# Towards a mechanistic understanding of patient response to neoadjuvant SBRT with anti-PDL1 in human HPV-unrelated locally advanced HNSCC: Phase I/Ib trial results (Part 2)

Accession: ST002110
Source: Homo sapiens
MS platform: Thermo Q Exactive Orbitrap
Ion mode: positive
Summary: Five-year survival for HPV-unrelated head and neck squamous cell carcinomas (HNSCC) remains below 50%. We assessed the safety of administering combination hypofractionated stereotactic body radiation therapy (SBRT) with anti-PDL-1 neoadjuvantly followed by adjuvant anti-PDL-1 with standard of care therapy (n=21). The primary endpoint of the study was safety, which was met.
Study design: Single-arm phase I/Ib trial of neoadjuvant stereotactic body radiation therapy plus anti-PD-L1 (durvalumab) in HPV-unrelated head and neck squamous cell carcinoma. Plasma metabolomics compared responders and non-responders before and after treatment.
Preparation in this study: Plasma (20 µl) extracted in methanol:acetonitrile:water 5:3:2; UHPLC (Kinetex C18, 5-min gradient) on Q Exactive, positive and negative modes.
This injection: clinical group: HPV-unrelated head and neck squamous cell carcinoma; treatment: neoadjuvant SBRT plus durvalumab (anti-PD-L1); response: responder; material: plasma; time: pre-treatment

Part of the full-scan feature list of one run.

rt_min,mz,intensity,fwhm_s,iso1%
1.11,358.021,2.4e4,3,-
1.12,127.039,2.6e4,9,-
1.12,151.075,2.4e4,2,-
1.12,197.117,2.0e4,3,-
1.12,378.040,2.0e5,33,-
1.12,81.053,1.9e5,23,-
1.12,373.015,1.0e5,31,-
1.12,167.056,4.4e4,10,-
1.12,153.033,3.3e4,41,-
1.12,127.075,3.3e4,5,-
1.12,607.169,2.7e4,5,-
1.12,376.045,2.5e4,7,-
1.12,356.038,1.8e4,3,-
1.13,88.039,1.2e5,24,-
1.13,393.001,9.9e4,31,-
1.13,132.531,9.5e4,6,-
1.13,338.016,7.1e4,41,-
1.13,113.107,3.6e4,24,-
1.13,176.128,3.6e4,16,-
1.13,250.147,3.4e4,35,-
1.13,208.039,3.3e4,35,-
1.13,262.164,3.1e4,4,-
1.13,234.956,3.0e4,32,-
1.13,181.122,2.9e4,18,-
1.13,119.014,2.7e4,2,-
1.13,110.060,2.7e4,3,-
1.13,488.960,2.4e4,7,-
1.13,249.054,2.3e5,13,-
1.13,348.013,8.9e4,20,-
1.13,101.060,6.8e4,54,-
1.13,133.097,3.6e4,15,-
1.13,716.022,3.5e4,14,-
1.13,224.988,2.7e4,5,-
1.13,155.974,2.6e4,11,-
1.14,383.982,2.2e5,22,11
1.14,302.019,2.1e5,33,-
1.14,125.107,2.0e5,19,-
1.14,369.024,1.9e5,35,-
1.14,370.024,1.6e5,33,-
1.14,324.217,1.5e5,26,-
1.14,144.138,1.1e5,13,-
1.14,171.034,1.0e5,38,-
1.14,236.957,9.0e4,29,-
1.14,349.007,8.4e4,49,-
1.14,162.149,8.0e4,18,-
1.14,127.123,7.3e4,11,-
1.14,128.107,5.9e4,20,-
1.14,141.102,5.7e4,15,-
1.14,101.509,5.4e4,24,-
1.14,242.034,4.0e4,13,-
1.14,127.087,3.8e4,22,-
1.14,203.048,3.8e4,10,-
1.14,368.995,3.6e4,9,-
1.14,157.097,3.6e4,14,-
1.14,379.044,3.4e4,20,-
1.14,126.091,3.3e4,18,-
1.14,105.091,3.1e4,36,-
1.14,278.195,3.1e4,2,-
1.14,331.915,3.0e4,12,-
1.14,164.067,3.0e4,33,-
1.14,160.097,2.9e4,10,-
1.14,489.958,2.9e4,16,-
1.14,86.084,2.6e4,8,-
1.14,142.987,2.6e4,8,-
1.14,209.154,2.1e4,5,-
1.14,145.134,1.1e5,22,-
1.14,164.136,8.0e4,55,-
1.14,403.967,3.9e4,20,-
1.14,196.993,3.7e4,39,-
1.14,144.043,3.4e4,42,-
1.14,182.022,2.5e4,3,-
1.14,115.039,2.0e4,2,-
1.15,235.169,2.5e4,38,-
1.16,227.200,2.4e4,2,-
1.16,397.071,7.8e4,13,-
1.16,127.075,3.7e4,7,-
1.17,237.954,7.7e4,30,-
1.17,155.993,2.8e4,6,-
1.17,97.040,2.6e4,3,-
1.17,234.170,2.3e4,12,-
1.17,303.921,2.5e4,9,-
1.17,85.028,2.3e4,4,-
1.18,99.959,5.2e4,40,-
1.18,135.970,2.4e4,7,-
1.18,166.004,2.3e4,3,-
1.18,105.110,1.8e4,2,-
1.19,358.996,4.6e4,12,-
1.19,95.044,4.3e4,24,-
1.19,353.045,3.9e4,27,-
1.19,305.018,2.8e4,10,-
1.19,195.088,2.5e4,16,-
1.19,156.077,2.1e4,3,-
1.19,158.972,2.0e4,3,-
1.19,201.008,1.0e5,15,-
1.19,142.984,2.7e4,8,-
1.19,252.943,2.6e4,13,-
1.19,122.060,2.6e4,3,-
1.19,81.045,2.2e4,1,-
1.20,100.014,7.0e4,48,-
1.20,112.520,6.1e4,18,-
1.20,101.011,2.9e4,4,-
1.20,83.037,2.7e4,4,-
1.20,83.536,3.4e4,7,-
1.20,211.131,2.5e4,1,-
1.20,134.081,2.4e4,2,-
1.20,160.097,2.4e4,6,-
1.20,91.027,2.2e4,2,-
1.20,115.095,2.0e4,3,-
1.21,94.545,3.0e4,18,-
1.21,224.988,2.1e4,2,-
1.22,252.071,3.6e4,13,-
1.22,288.004,2.7e4,2,-
1.22,356.037,2.6e4,5,-
1.22,182.022,2.5e4,16,-
1.22,220.051,2.1e4,2,-
1.22,123.117,1.9e4,1,-
1.23,183.113,2.3e4,1,-
1.23,356.027,1.9e4,4,-
1.23,85.040,1.7e4,3,-
1.24,224.076,4.8e4,11,-
1.24,125.060,1.9e4,4,-
1.24,103.087,6.6e4,31,-
1.24,157.994,3.4e4,15,-
1.24,159.006,2.1e4,5,-
1.24,358.021,2.0e4,2,-
1.26,122.547,1.1e5,9,-
1.26,351.020,3.8e4,3,-
1.26,138.480,3.0e4,12,-
1.27,176.013,8.3e4,38,-
1.27,99.055,7.6e4,48,-
1.27,99.014,4.3e4,14,-
1.27,117.066,4.2e4,30,-
1.27,78.999,2.5e4,12,-
1.27,101.011,2.1e4,5,-
1.27,197.153,2.0e4,3,-
1.27,125.038,2.0e4,5,-
1.27,159.084,1.8e4,5,-
1.27,127.075,3.5e4,3,-
1.27,96.515,2.5e4,6,-
1.28,70.029,6.5e4,13,-
1.28,186.539,1.9e4,3,-
1.29,102.535,2.8e4,23,-
1.29,307.113,2.1e4,4,-
1.29,241.216,2.0e4,3,-
1.29,170.117,1.8e4,4,-
1.30,127.073,3.5e4,27,-
1.30,116.082,3.1e4,18,-
1.30,142.098,2.9e4,14,-
1.30,158.972,2.6e4,12,-
1.30,86.079,2.5e4,12,-
1.30,147.029,2.4e4,2,-
1.30,115.095,2.2e4,2,-
1.30,376.045,2.0e4,4,-
1.30,112.076,1.7e4,2,-
1.31,128.118,5.5e4,30,-
1.31,88.023,3.9e4,9,-
1.31,288.004,2.3e4,3,-
1.31,119.957,1.7e4,3,-
1.32,123.117,2.1e4,6,-
1.32,213.185,2.2e4,3,-
1.32,115.039,2.1e4,5,-
1.33,133.975,5.5e4,47,-
1.33,224.988,2.9e4,4,-
1.33,161.064,2.4e4,6,-
1.33,110.060,2.3e4,5,-
1.33,303.921,2.3e4,9,-
1.33,368.995,2.1e4,8,-
1.34,125.529,3.1e4,29,-
1.34,237.221,1.9e4,3,-
1.34,91.050,2.8e4,21,-
1.34,141.051,1.7e4,3,-
1.35,119.081,7.1e4,14,-
1.35,111.092,5.7e4,20,-
1.36,356.037,2.5e4,6,-
1.36,110.009,2.4e4,12,-
1.36,376.045,1.7e4,3,-
1.36,130.008,2.5e5,43,-
1.36,108.517,1.8e5,41,-
1.36,355.024,1.6e5,37,-
1.36,177.952,1.2e5,40,-
1.36,143.959,9.7e4,53,-
1.36,102.013,9.2e4,44,-
1.36,116.972,8.2e4,49,-
1.36,143.997,7.8e4,31,-
1.36,109.515,6.9e4,18,-
1.36,335.018,6.5e4,36,-
1.36,100.039,5.9e4,32,-
1.36,117.970,5.6e4,45,-
1.36,100.967,5.4e4,39,-
1.36,152.939,5.0e4,36,-
1.36,111.968,4.3e4,33,-
1.36,339.011,4.0e4,37,-
1.36,127.972,3.4e4,45,-
1.36,163.965,3.2e4,24,-
1.36,182.948,2.9e4,8,-
1.36,129.018,2.9e4,15,-
1.36,155.070,2.4e4,11,-
1.36,716.023,2.3e4,2,-
1.36,181.993,2.2e4,7,-
1.36,115.050,2.2e4,2,-
1.36,185.154,2.1e4,4,-
1.36,351.020,2.1e4,5,-
1.36,139.098,2.1e4,4,-
1.36,377.044,2.0e4,3,-
1.36,171.138,2.0e4,11,-
1.36,93.070,1.9e4,3,-
1.36,85.040,1.8e4,2,-
1.37,172.956,3.4e5,26,-
1.37,144.957,2.9e5,46,-
1.37,126.972,2.8e5,51,-
1.37,200.972,2.8e5,49,-
1.37,75.055,2.8e5,31,-
1.37,162.967,1.9e5,37,-
1.37,120.024,1.9e5,42,-
1.37,159.969,1.4e5,29,-
1.37,131.974,1.3e5,30,-
1.37,134.972,1.3e5,44,-
1.37,190.979,1.2e5,11,-
1.37,126.103,1.2e5,13,-
1.37,130.966,9.5e4,31,-
1.37,176.972,7.7e4,28,-
1.37,388.046,6.7e4,39,-
1.37,99.014,5.8e4,1,-
1.37,100.087,5.6e4,22,-
1.37,357.008,5.5e4,8,-
1.37,194.975,4.5e4,12,-
1.37,194.096,4.4e4,26,-
1.37,128.019,4.2e4,33,-
1.37,136.062,4.0e4,18,-
1.37,156.966,3.9e4,25,-
1.37,278.195,3.5e4,22,-
1.37,102.066,3.5e4,33,-
1.37,197.992,3.4e4,12,-
1.37,291.950,3.3e4,35,-
1.37,156.981,3.2e4,36,-
1.37,359.007,3.2e4,15,-
1.37,170.961,2.8e4,9,-
1.37,193.989,2.8e4,12,-
1.37,115.095,2.7e4,3,-
1.37,139.963,2.6e4,17,-
1.37,111.044,2.6e4,23,-
1.37,167.963,2.6e4,6,-
1.37,390.988,2.5e4,8,-
1.37,252.174,2.4e4,29,-
1.37,156.077,2.2e4,12,-
1.37,392.984,2.2e4,4,-
1.37,195.138,2.2e4,10,-
1.37,106.050,2.1e4,4,-
1.37,125.038,1.9e4,3,-
1.37,98.071,8.9e4,26,-
1.37,86.084,3.2e4,19,-
1.37,147.113,1.8e4,2,-
1.38,148.977,6.4e4,27,-
1.39,77.999,2.8e4,18,-
1.40,151.941,4.6e4,15,-
1.40,214.004,2.6e4,14,-
1.40,171.993,2.6e5,35,-
1.40,162.998,1.2e5,19,-
1.40,154.967,8.7e4,49,-
1.40,192.976,7.5e4,10,-
1.40,149.953,6.8e4,10,-
1.40,153.998,6.6e4,10,-
1.40,336.018,5.6e4,41,-
1.40,99.014,5.2e4,5,-
1.40,167.977,5.0e4,18,-
1.40,352.046,4.1e4,25,-
1.40,118.967,4.0e4,36,-
1.40,171.959,3.8e4,34,-
1.40,180.950,3.6e4,11,-
1.40,151.950,3.3e4,11,-
1.40,135.970,2.5e4,14,-
1.40,220.051,2.3e4,26,-
1.40,119.014,2.2e4,3,-
1.40,125.060,1.8e4,3,-
1.41,190.993,9.5e4,21,-
1.41,132.957,8.2e4,36,-
1.41,174.953,7.9e4,26,-
1.41,141.979,4.7e4,18,-
1.41,325.220,3.7e4,23,-
1.41,127.039,2.9e4,28,-
1.41,193.965,2.7e4,32,-
1.41,126.055,2.4e4,16,-
1.41,145.980,2.1e4,2,-
1.41,81.045,2.1e4,6,-
1.41,147.029,2.1e4,9,-
1.41,157.122,2.1e4,20,-
1.41,159.006,2.0e4,5,-
1.41,100.112,2.0e4,3,-
1.41,153.948,2.0e4,5,-
1.42,110.522,6.5e4,10,-
1.42,234.133,2.0e4,5,-
1.43,199.029,9.2e4,41,-
1.43,88.023,3.5e4,17,-
1.44,161.969,8.9e4,46,-
1.44,149.940,5.0e4,17,-
1.44,145.954,4.6e4,50,-
1.44,303.921,2.6e4,16,-
1.44,200.996,2.4e4,3,-
1.44,151.075,2.4e4,15,-
1.44,137.096,2.4e4,15,-
1.44,110.009,2.3e4,4,-
1.44,166.004,2.2e4,6,-
1.44,175.024,2.2e4,6,-
1.44,201.976,2.1e4,3,-
1.44,123.117,2.0e4,3,-
1.44,89.107,1.8e4,5,-
1.46,138.986,6.8e4,20,-
1.46,131.930,5.1e4,27,-
1.46,140.983,3.9e4,15,-
1.46,88.503,3.1e4,28,-
1.46,91.054,2.5e4,16,-
1.46,134.081,2.1e4,5,-
1.46,241.216,2.1e4,12,-
1.46,305.018,1.9e4,2,-
1.47,148.018,1.2e5,42,-
1.47,180.990,6.5e4,26,-
1.47,155.994,6.4e4,29,-
1.47,100.957,3.1e4,40,-
1.47,211.136,3.1e4,23,-
1.47,157.994,3.1e4,4,-
1.47,83.038,2.3e4,3,-
1.47,227.200,2.1e4,5,-
1.47,125.038,2.0e4,5,-
1.47,86.096,3.1e5,14,-
1.47,116.962,3.1e5,47,-
1.47,144.138,7.3e4,15,-
1.47,117.102,5.9e4,16,-
1.47,97.514,5.8e4,33,-
1.47,120.102,4.2e4,11,-
1.47,157.097,2.4e4,11,-
1.47,147.113,2.1e4,12,-
1.47,161.128,2.1e4,3,-
1.48,112.520,5.1e4,6,-
1.48,127.123,4.1e4,13,-
1.48,181.122,2.6e4,8,-
1.48,130.123,2.4e4,14,-
1.49,115.095,2.2e4,6,-
1.49,84.960,1.8e4,4,-
1.49,296.105,1.7e4,3,-
1.50,159.113,3.7e4,17,-
1.51,209.092,9.9e4,9,-
1.51,201.972,2.5e4,5,-
1.51,192.065,3.4e4,6,-
1.52,181.033,2.5e4,11,-
1.52,101.079,2.1e4,7,-
1.52,93.070,1.7e4,3,-
1.52,104.107,2.8e5,14,-
1.52,130.086,1.6e5,19,-
1.52,103.054,7.2e4,7,-
1.52,149.060,7.1e4,19,-
1.52,145.134,6.7e4,14,-
1.52,162.149,5.7e4,12,-
1.52,118.065,4.6e4,15,-
1.52,160.133,3.8e4,12,-
1.52,92.071,3.5e4,21,-
1.52,134.928,3.2e4,38,-
1.52,196.045,2.2e4,12,-
1.52,159.084,2.1e4,8,-
1.52,195.138,2.0e4,11,-
1.52,152.036,2.0e4,9,-
1.52,368.997,1.9e4,5,-
1.53,107.070,1.7e5,63,-
1.53,148.097,6.6e4,18,-
1.53,112.520,4.3e4,2,-
1.53,131.049,3.8e4,13,-
1.53,176.128,2.6e4,12,-
1.53,161.128,2.2e4,5,-
1.54,144.081,3.7e4,14,-
1.54,96.515,2.2e4,4,-
1.54,227.200,2.1e4,11,-
1.54,197.117,2.1e4,3,-
1.54,101.012,2.0e4,7,-
1.54,138.480,2.0e4,6,-
1.54,210.024,9.1e4,15,-
1.54,139.087,3.1e4,18,-
1.54,76.076,1.9e4,2,-
1.54,252.943,1.7e4,3,-
1.55,209.153,1.7e4,2,-
1.56,224.076,2.4e5,13,-
1.56,252.071,2.4e5,16,8
1.56,112.519,5.4e4,3,-
1.56,229.055,4.0e4,11,-
1.56,180.034,2.9e4,14,-
1.56,226.073,2.0e4,8,-
1.56,140.069,1.8e4,12,-
1.56,149.988,2.5e4,6,-
1.56,135.117,2.2e4,20,-
1.57,223.079,2.3e4,11,-
1.57,83.049,1.7e4,4,-
1.57,142.123,4.0e4,20,-
1.57,141.102,3.9e4,20,-
1.57,83.038,2.4e4,3,-
1.57,125.529,2.4e4,7,-
1.57,111.080,1.9e4,3,-
1.58,182.029,2.2e5,14,-
1.58,201.972,2.5e4,9,-
1.58,171.138,2.0e4,12,-
1.58,158.972,1.7e4,4,-
1.59,236.074,4.4e4,40,-
1.59,102.535,2.5e4,6,-
